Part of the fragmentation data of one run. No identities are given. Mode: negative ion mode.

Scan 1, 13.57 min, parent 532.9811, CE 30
mass | RA
----- | -----
217.0028 | 100
374.9920 | 35
59.0137 | 13
61.9883 | 10
174.9924 | 9
218.0063 | 8
375.9962 | 4

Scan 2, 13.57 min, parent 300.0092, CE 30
mass | RA
----- | -----
217.0028 | 100
59.0138 | 51
174.9923 | 23
218.0063 | 7
219.0067 | 2
60.0172 | 1
175.9967 | 1

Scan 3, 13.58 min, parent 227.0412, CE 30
mass | RA
----- | -----
59.0138 | 100
167.0199 | 4
60.0172 | 2

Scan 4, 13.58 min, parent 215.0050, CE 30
mass | RA
----- | -----
59.0138 | 100
174.9924 | 45
154.9478 | 4
132.9818 | 3
84.8773 | 2

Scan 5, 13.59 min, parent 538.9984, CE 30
mass | RA
----- | -----
217.0028 | 100
374.9921 | 41
61.9883 | 29
59.0137 | 24
174.9923 | 7
218.0061 | 7
375.9950 | 5
477.3253 | 2
220.9960 | 1

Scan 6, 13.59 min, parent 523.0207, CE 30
mass | RA
----- | -----
217.0028 | 100
61.9883 | 54
359.0148 | 23
59.0137 | 18
201.0257 | 18
202.9872 | 8
174.9924 | 7
360.0178 | 6
218.0060 | 4
220.9961 | 3
360.9755 | 3
202.0266 | 3
141.0172 | 3
82.9541 | 2

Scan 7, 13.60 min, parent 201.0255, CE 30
mass | RA
----- | -----
59.0138 | 100
201.0255 | 19
157.0354 | 9
174.9927 | 4
159.0149 | 4
60.0171 | 2
160.9766 | 1
158.0370 | 1

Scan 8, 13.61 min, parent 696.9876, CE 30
mass | RA
----- | -----
217.0028 | 100
374.9920 | 56
61.9883 | 22
532.9816 | 12
59.0137 | 10
218.0062 | 7
174.9920 | 6
375.9958 | 5
533.9823 | 2
141.0166 | 2
91.9198 | 2
91.9149 | 1

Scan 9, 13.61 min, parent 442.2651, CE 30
mass | RA
----- | -----
217.0028 | 100
59.0138 | 23
201.0253 | 16
202.9874 | 16
359.0146 | 15
61.9883 | 14
174.9922 | 11
218.0063 | 8
360.0159 | 5
202.0267 | 4
360.9743 | 4
361.0161 | 3
203.0219 | 3
374.9923 | 1

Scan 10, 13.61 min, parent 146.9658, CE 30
mass | RA
----- | -----
61.9883 | 100
103.9566 | 1

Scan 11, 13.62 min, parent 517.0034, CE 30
mass | RA
----- | -----
217.0028 | 100
374.9920 | 29
61.9883 | 22
59.0137 | 17
174.9923 | 9
201.0257 | 7
218.0060 | 6
359.0145 | 6
375.9960 | 3
97.0658 | 2
202.9871 | 2
57.0343 | 2
192.9584 | 2
113.0606 | 1

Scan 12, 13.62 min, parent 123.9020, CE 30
mass | RA
----- | -----
96.9600 | 100
123.9020 | 38
61.9883 | 5
79.9573 | 3
59.0138 | 2
95.0139 | 2
122.0247 | 1

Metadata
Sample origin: Homo sapiens
Acquired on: Thermo Q Exactive Orbitrap
Study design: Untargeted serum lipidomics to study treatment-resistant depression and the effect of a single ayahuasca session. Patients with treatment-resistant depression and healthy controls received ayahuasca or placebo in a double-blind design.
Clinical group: healthy control
Material: blood serum
Sample: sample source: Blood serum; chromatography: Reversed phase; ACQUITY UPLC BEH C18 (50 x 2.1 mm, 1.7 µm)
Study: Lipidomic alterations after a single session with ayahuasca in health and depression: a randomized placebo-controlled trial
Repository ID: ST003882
